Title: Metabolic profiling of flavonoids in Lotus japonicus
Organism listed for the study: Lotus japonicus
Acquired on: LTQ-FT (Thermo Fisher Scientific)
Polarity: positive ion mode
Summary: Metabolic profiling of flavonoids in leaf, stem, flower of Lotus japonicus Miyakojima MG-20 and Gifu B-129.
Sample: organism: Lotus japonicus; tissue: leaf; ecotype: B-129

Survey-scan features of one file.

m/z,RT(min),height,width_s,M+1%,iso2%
722.7515,23.89,1.9e4,6,-,-
224.1874,23.90,9.7e4,4,-,-
636.6595,23.92,2.5e4,12,-,-
378.0350,23.94,5.2e4,8,-,-
266.2324,23.94,3.2e4,13,-,-
260.1126,23.94,2.3e4,7,-,-
724.1510,23.94,1.6e4,5,-,-
610.2702,23.95,6.7e4,3,-,-
719.9615,23.95,5.9e4,3,-,-
1186.9450,23.95,2.6e4,2,-,-
728.9759,23.96,3.0e4,12,-,-
728.3067,23.97,3.1e4,14,-,-
895.4598,23.98,2.8e4,2,-,-
728.6413,24.00,3.9e4,14,-,-
773.2131,24.00,3.0e4,7,-,-
508.8358,24.01,6.7e4,3,-,-
266.2324,24.08,2.7e4,7,-,-
772.3250,24.11,2.6e4,4,-,-
260.1127,24.13,1.6e4,6,-,-
610.2742,24.14,6.3e4,3,-,-
889.2052,24.14,1.6e4,4,-,-
812.9893,24.15,3.0e4,9,-,-
1142.6558,24.15,2.9e4,9,-,-
249.2059,24.16,3.5e4,10,-,-
1058.2063,24.17,2.4e4,10,-,-
635.9283,24.17,1.9e4,8,-,-
593.3079,24.20,3.6e4,4,-,-
529.1057,24.21,1.1e5,11,128,-
635.5275,24.21,8.7e4,9,-,-
396.7035,24.21,1.7e4,9,-,-
684.2928,24.21,1.6e4,13,84,-
1057.5384,24.22,7.1e4,7,24,-
249.2059,24.22,3.2e4,4,-,-
317.4635,24.22,2.6e4,10,-,-
317.5638,24.22,2.1e4,8,-,-
949.4412,24.22,2.0e4,5,62,-
593.6444,24.23,2.1e4,2,-,-
378.0349,24.24,5.2e4,17,-,-
1057.8721,24.24,3.5e4,13,-,-
266.2324,24.24,3.3e4,7,-,-
260.1127,24.24,1.9e4,7,-,-
794.4082,24.25,2.9e4,12,-,-
1057.2036,24.25,3.3e4,9,-,-
948.9387,24.25,2.3e4,8,55,-
793.3850,24.25,2.1e4,13,-,-
802.8923,24.25,1.9e4,8,-,-
569.8264,24.25,1.8e4,23,-,-
376.0379,24.27,5.0e4,8,-,-
277.1407,24.29,6.5e4,3,-,-
271.1877,24.33,1.9e4,5,-,-
773.2130,24.35,1.1e5,8,33,8
795.1951,24.35,3.0e4,8,39,-
266.2324,24.38,3.2e4,14,-,-
1101.6543,24.41,1.6e4,8,-,-
379.8849,24.48,5.0e4,3,-,-
551.8581,24.50,2.4e4,3,-,-
1139.5871,24.53,1.1e5,6,-,-
1125.6347,24.53,1.0e5,3,-,-
814.9692,24.53,1.6e4,5,-,-
249.2057,24.54,3.4e4,4,-,-
378.0349,24.55,5.0e4,7,-,-
1101.6544,24.55,1.8e4,4,-,-
550.8482,24.55,1.7e4,26,-,-
207.1604,24.58,1.1e5,3,-,-
377.0416,24.58,3.0e4,3,-,-
1139.5834,24.59,9.2e4,3,-,-
814.9672,24.59,2.0e4,3,-,-
376.0379,24.60,5.4e4,21,-,-
378.0348,24.61,4.7e4,4,-,-
266.2324,24.61,3.5e4,8,-,-
570.3282,24.62,5.6e4,2,-,-
1127.6849,24.65,1.7e4,2,-,-
266.2323,24.66,3.4e4,4,-,-
378.0348,24.69,4.0e4,5,-,-
249.2058,24.69,3.9e4,15,-,-
376.0378,24.71,5.0e4,14,-,-
1101.6545,24.74,1.7e4,6,-,-
306.0737,24.74,1.6e4,8,-,-
380.0320,24.75,1.9e4,18,-,-
551.3514,24.76,3.4e4,126,-,-
260.1130,24.79,1.1e5,3,-,-
287.1638,24.79,3.0e4,3,-,-
266.2324,24.80,2.5e4,7,-,-
260.1126,24.86,1.7e4,8,-,-
266.2324,24.93,3.0e4,5,-,-
260.1126,24.96,1.9e4,3,-,-
854.8982,24.97,2.4e4,8,-,-
609.2727,24.98,1.1e5,4,-,-
376.0378,24.99,5.2e4,8,22,96
266.2323,25.00,2.8e4,4,-,-
817.9881,25.00,2.0e4,14,-,-
561.8316,25.00,1.9e4,117,-,-
855.3996,25.00,1.8e4,7,56,-
260.1126,25.00,1.6e4,8,-,-
591.2410,25.02,1.6e4,8,-,-
575.2659,25.03,4.5e4,6,-,-
376.0379,25.04,5.1e4,19,-,-
570.3115,25.04,4.1e4,8,27,-
380.0320,25.05,1.9e4,14,-,-
266.2324,25.08,3.0e4,7,-,-
1101.6546,25.16,1.6e4,8,-,-
550.8477,25.16,1.6e4,27,-,-
249.2059,25.24,3.5e4,8,19,-
540.6147,25.25,3.0e4,3,-,-
279.1543,25.28,1.8e4,4,-,-
249.2059,25.32,3.4e4,5,20,-
378.0348,25.35,5.3e4,4,-,-
551.3414,25.37,2.0e4,4,-,-
376.0378,25.38,5.7e4,5,-,-
249.2058,25.38,3.2e4,4,-,-
611.2878,25.39,1.9e4,16,-,-
569.8264,25.40,1.9e4,117,-,-
810.3934,25.45,3.6e4,2,-,-
378.0349,25.46,5.7e4,16,-,-
550.8482,25.46,1.7e4,15,-,-
249.2058,25.47,3.5e4,6,-,-
379.8863,25.50,5.6e4,3,-,-
376.0379,25.55,5.9e4,21,-,-
1139.5756,25.59,9.4e4,4,-,-
287.1622,25.59,1.7e4,3,-,-
550.8479,25.60,1.6e4,8,-,-
249.2058,25.62,3.3e4,3,-,-
476.1760,25.62,1.6e4,11,-,-
266.2323,25.63,3.3e4,4,-,-
758.5703,25.63,1.8e4,6,-,-
758.7689,25.67,2.1e4,2,-,-
380.0320,25.68,2.0e4,32,-,-
207.1616,25.69,1.0e5,3,-,-
249.2058,25.69,2.8e4,5,-,-
266.2324,25.71,2.7e4,5,-,-
459.1494,25.71,1.7e4,8,-,-
249.2057,25.74,3.4e4,3,-,-
287.1631,25.75,2.2e4,4,-,-
271.1877,25.76,1.6e4,5,-,-
379.8801,25.78,4.3e4,3,-,-
266.2323,25.80,3.4e4,8,-,-
377.0423,25.81,3.9e4,3,-,-
379.0409,25.81,3.7e4,3,-,-
376.0378,25.87,5.0e4,9,-,-
871.2605,25.88,4.8e4,8,44,-
377.0397,25.89,4.5e4,3,-,-
1119.6854,25.92,3.4e4,5,-,-
271.1876,25.93,1.6e4,3,-,-
540.9439,25.95,1.8e4,5,-,-
266.2324,25.96,3.1e4,8,-,-
249.2058,25.98,3.5e4,9,-,-
570.3254,25.98,2.0e4,40,-,-
1141.6167,25.99,3.5e4,3,-,-
379.0360,25.99,3.2e4,3,-,-
376.0379,26.01,5.9e4,10,-,-
844.2495,26.02,2.0e4,7,37,-
551.8544,26.08,1.8e4,6,-,-
249.2058,26.09,3.3e4,5,-,-
380.0320,26.09,1.7e4,20,-,-
266.2324,26.10,3.4e4,5,-,-
743.2024,26.10,2.7e4,8,-,-
376.0379,26.15,5.6e4,18,-,-
266.2324,26.16,3.0e4,3,-,-
271.1877,26.16,1.8e4,6,-,-
249.2058,26.21,3.7e4,7,-,-
1101.6544,26.21,1.8e4,13,-,-
858.2653,26.21,1.7e4,9,-,-
380.0319,26.21,1.7e4,12,-,-
378.0349,26.23,5.4e4,39,-,-
550.8481,26.24,1.7e4,18,-,-
389.2168,26.34,5.5e4,28,21,-
249.2058,26.34,3.5e4,7,-,-
378.0348,26.35,4.7e4,5,-,-
814.9711,26.41,2.4e4,4,-,-
378.0347,26.41,5.4e4,3,-,-
550.8477,26.41,1.6e4,13,-,-
376.0378,26.43,5.4e4,7,-,-
249.2058,26.45,3.8e4,4,-,-
271.1878,26.48,1.9e4,13,-,-
1101.6548,26.48,1.7e4,6,73,-
429.2110,26.49,1.9e4,5,-,-
266.2324,26.49,3.2e4,8,-,-
858.2654,26.52,7.9e4,8,38,-
249.2058,26.52,3.2e4,4,-,-
266.2324,26.59,3.0e4,6,-,-
476.1760,26.60,5.4e4,9,23,-
376.0378,26.63,5.2e4,10,-,-
378.0349,26.63,5.1e4,13,-,-
1126.6437,26.69,2.6e4,3,-,-
287.1634,26.69,2.4e4,2,-,-
818.4138,26.69,1.6e4,3,-,-
266.2323,26.70,3.0e4,4,-,-
609.2720,26.71,1.0e5,4,-,-
271.1881,26.71,9.2e4,3,-,-
381.0347,26.75,3.3e4,3,-,-
391.2855,26.75,2.3e4,5,-,-
249.2059,26.76,3.9e4,23,-,-
741.2231,26.77,5.8e4,8,33,-
828.2552,26.82,3.0e4,9,-,-
584.2910,26.82,2.9e4,9,31,-
550.8481,26.84,2.0e4,12,-,-
439.1573,26.84,2.0e4,9,-,-
434.2019,26.85,1.8e4,8,-,-
1126.6417,26.86,4.1e4,3,-,-
376.0379,26.87,6.0e4,14,18,-
266.2324,26.87,3.2e4,5,-,-
810.3889,26.92,4.6e4,3,-,-
379.0371,26.92,3.3e4,3,-,-
378.0349,26.93,6.0e4,11,-,-
540.6126,26.94,3.9e4,3,-,-
376.0378,26.95,5.5e4,7,-,-
249.2058,26.95,3.7e4,6,19,-
611.2878,26.97,2.0e4,16,-,-
266.2323,26.98,2.8e4,3,-,-
609.2684,26.98,1.8e4,9,-,-
379.8783,27.03,6.4e4,4,-,-
540.6090,27.03,3.5e4,5,-,-
378.0349,27.04,4.8e4,8,-,-
271.1877,27.04,1.6e4,8,-,-
249.2058,27.07,3.4e4,7,-,-
266.2324,27.07,2.8e4,9,-,-
550.8480,27.07,1.6e4,10,-,-
376.0379,27.09,5.3e4,16,-,-
763.2051,27.09,3.6e4,8,43,-
551.8552,27.11,2.3e4,3,-,-
569.8263,27.14,1.8e4,43,-,-
266.2323,27.20,2.7e4,5,-,-
249.2058,27.26,3.5e4,4,-,-
550.8480,27.26,1.8e4,27,47,-
711.1764,27.28,2.6e4,9,35,-
441.1519,27.28,1.6e4,10,-,-
425.1787,27.29,2.6e4,8,-,-
380.0319,27.30,5.4e4,3,-,-
433.1338,27.31,1.0e5,9,21,-
420.2226,27.32,3.4e4,9,24,-
1101.6549,27.32,1.7e4,5,-,-
455.1158,27.34,2.6e4,8,-,-
1140.6158,27.35,7.9e4,4,-,-
376.0379,27.35,6.0e4,23,-,-
266.2324,27.35,2.9e4,10,-,-
344.1338,27.39,8.0e4,9,-,-
540.9431,27.39,2.7e4,3,-,-
349.0891,27.40,1.7e4,8,-,-
378.0349,27.46,5.6e4,42,-,-
271.1878,27.48,1.8e4,12,-,-
597.1811,27.50,6.2e4,11,-,-
363.1397,27.50,1.8e4,8,-,-
551.3425,27.52,2.6e4,4,-,-
598.1844,27.54,2.0e4,9,-,-
380.0319,27.54,1.8e4,11,-,-
562.3334,27.54,1.6e4,195,-,-
249.2058,27.56,3.5e4,6,-,-
379.8828,27.57,6.8e4,3,-,-
287.1597,27.57,2.2e4,3,-,-
271.1878,27.57,2.0e4,5,-,-
423.2397,27.58,2.1e4,4,-,-
561.8317,27.59,2.2e4,116,-,-
611.1604,27.60,1.6e4,7,-,-
403.1961,27.64,5.7e4,8,19,-
513.7844,27.64,4.3e4,8,41,-
425.1780,27.64,1.9e4,9,-,-
816.9685,27.65,1.9e4,2,-,-
249.2058,27.67,3.2e4,5,-,-
941.2530,27.67,1.9e4,8,-,-
570.3275,27.69,4.2e4,4,-,-
919.2706,27.70,7.5e4,8,-,-
795.1950,27.70,1.7e4,7,-,-
241.1435,27.71,1.1e5,3,-,-
506.1866,27.71,4.3e4,6,-,-
551.8571,27.71,3.3e4,3,-,-
441.1510,27.71,1.9e4,7,-,-
814.9687,27.71,1.8e4,4,-,-
773.2129,27.71,7.9e4,8,39,14
249.2058,27.71,3.0e4,3,-,-
381.1325,27.71,2.1e4,11,-,-
271.1878,27.71,1.7e4,8,-,-
920.2738,27.73,3.2e4,9,-,-
440.1496,27.74,2.9e4,7,-,-
386.0887,27.74,1.8e4,3,-,-
817.0494,27.75,2.1e4,3,-,-
271.1877,27.76,2.1e4,6,-,-
811.1650,27.77,5.8e4,3,-,-
266.2324,27.78,3.4e4,16,-,-
380.0320,27.79,1.8e4,12,-,-
481.1300,27.82,2.8e4,5,-,-
476.1760,27.82,5.9e4,8,-,-
441.1505,27.83,2.1e4,3,-,-
249.2059,27.84,3.8e4,10,-,-
377.0394,27.85,4.2e4,3,-,-
379.8851,27.86,4.8e4,4,-,-
376.0379,27.89,5.5e4,16,-,-
786.3322,27.89,2.1e4,8,-,-
540.6150,27.90,2.3e4,3,-,-
271.1876,27.92,1.7e4,4,-,-
249.2058,27.95,3.2e4,5,-,-
266.2323,27.95,3.1e4,5,-,-
264.1440,27.95,2.1e4,7,-,-
550.8479,27.95,1.7e4,21,55,-
814.9718,27.96,3.1e4,4,-,-
816.9592,27.97,2.3e4,4,-,-
376.0378,27.98,5.4e4,6,-,-
266.2323,28.01,3.5e4,7,16,-
480.9801,28.04,2.2e4,3,-,-
376.0378,28.04,6.0e4,4,24,-
389.2169,28.04,3.4e4,13,17,-
570.3128,28.07,2.0e4,3,-,-
376.0378,28.11,5.1e4,7,-,-
249.2059,28.14,3.5e4,10,-,-
378.0349,28.15,5.0e4,8,-,-
266.2324,28.15,3.1e4,6,-,-
1301.9130,28.18,2.2e4,5,-,-
610.2718,28.19,6.9e4,4,-,-
249.2058,28.20,3.3e4,4,-,-
1008.7985,28.22,8.6e4,3,-,-
806.3559,28.23,1.7e4,7,-,-
1302.1962,28.24,3.4e4,2,-,-
567.3411,28.25,1.9e4,10,-,-
786.3325,28.25,1.9e4,8,38,-
648.3196,28.25,1.7e4,30,-,-
1296.7210,28.25,1.6e4,13,-,-
1008.0494,28.26,2.0e4,6,-,-
249.2059,28.26,3.6e4,4,-,-
812.9902,28.26,2.7e4,31,-,-
1008.6889,28.27,4.7e4,3,-,-
1121.7299,28.27,1.6e4,7,-,-
1301.7723,28.28,1.7e4,5,-,-
820.9785,28.28,1.7e4,20,-,-
605.0193,28.28,1.6e4,7,-,-
264.1440,28.28,1.6e4,8,-,-
567.4673,28.28,1.6e4,30,-,-
1008.7878,28.29,1.1e5,3,-,-
1301.6313,28.29,2.2e4,7,-,-
1008.1615,28.29,1.9e4,13,-,-
1008.2731,28.31,6.6e4,31,45,-
266.2324,28.31,2.9e4,10,-,-
817.9884,28.31,1.8e4,53,-,-
249.2059,28.33,3.4e4,4,12,-
377.0418,28.33,2.5e4,3,-,-
814.9681,28.35,3.2e4,2,-,-
562.8286,28.35,1.7e4,2,-,-
1135.0164,28.36,1.7e4,6,-,-
271.1878,28.36,1.6e4,10,-,-
1165.5826,28.37,3.4e4,4,-,-
1009.0523,28.37,7.7e4,15,-,-
1135.4330,28.37,2.7e4,11,-,-
1302.0643,28.38,6.2e4,3,-,-
1297.3498,28.38,5.6e4,9,-,-
1296.0636,28.39,8.6e4,26,-,-
1297.2084,28.39,6.1e4,29,-,-
569.8264,28.39,1.7e4,49,-,-
814.9656,28.40,3.8e4,3,-,-
611.2849,28.40,2.4e4,3,-,-
249.2058,28.40,3.8e4,7,-,-
567.2796,28.40,3.0e4,26,-,-
1134.7669,28.40,2.9e4,9,-,-
567.2169,28.40,2.5e4,26,-,-
1296.2931,28.40,1.9e4,22,-,-
907.7471,28.40,1.9e4,6,-,-
648.1765,28.40,1.6e4,30,-,-
567.1545,28.42,1.9e4,30,-,-
271.1878,28.42,1.8e4,6,-,-
648.2481,28.42,1.8e4,28,-,-
1297.4946,28.43,2.2e4,17,-,-
610.2696,28.44,9.9e4,4,-,-
1141.6574,28.44,7.6e4,28,-,-
1301.9255,28.44,7.5e4,4,-,-
1012.1246,28.44,2.5e4,6,-,-
1139.0402,28.46,3.3e4,5,-,-
1009.1638,28.47,4.7e4,23,-,-
1302.1946,28.47,8.1e4,4,-,-
1165.1921,28.47,3.9e4,2,-,-
567.4050,28.48,2.4e4,23,-,-
1134.0557,28.50,4.5e4,30,-,-
567.3424,28.50,2.8e4,22,-,-
1011.2693,28.50,1.7e4,8,-,-
1135.5535,28.51,7.3e4,3,-,-
1301.9131,28.51,5.3e4,3,-,-
379.0372,28.51,2.4e4,3,-,-
984.5409,28.51,2.2e4,3,-,-
422.1955,28.51,7.5e4,9,19,-
249.2059,28.51,3.4e4,5,-,-
832.3443,28.51,2.8e4,8,37,-
573.2293,28.51,2.6e4,10,-,-
998.9801,28.51,2.2e4,6,-,-
1011.8420,28.51,2.0e4,5,-,-
786.3325,28.51,1.9e4,9,-,-
998.8369,28.51,1.9e4,8,-,-
984.9728,28.51,1.9e4,8,-,-
900.2766,28.51,1.7e4,8,47,-
1165.1964,28.52,5.0e4,2,-,-
999.1232,28.53,3.0e4,10,-,-
1008.9407,28.54,1.1e5,23,-,-
1134.0071,28.54,2.9e4,4,-,-
611.1606,28.54,5.5e4,9,-,-
1011.4128,28.54,3.1e4,6,-,-
380.0321,28.54,2.0e4,50,-,-
610.2677,28.55,5.4e4,6,-,-
999.2642,28.55,3.3e4,7,-,-
984.5443,28.56,1.9e4,4,-,-
422.6171,28.56,1.8e4,6,37,-
985.1159,28.56,1.7e4,8,-,-
867.2160,28.58,7.2e4,8,-,-
1295.9213,28.58,4.2e4,5,-,-
984.6875,28.58,2.8e4,8,-,-
1134.5161,28.58,2.6e4,5,-,-
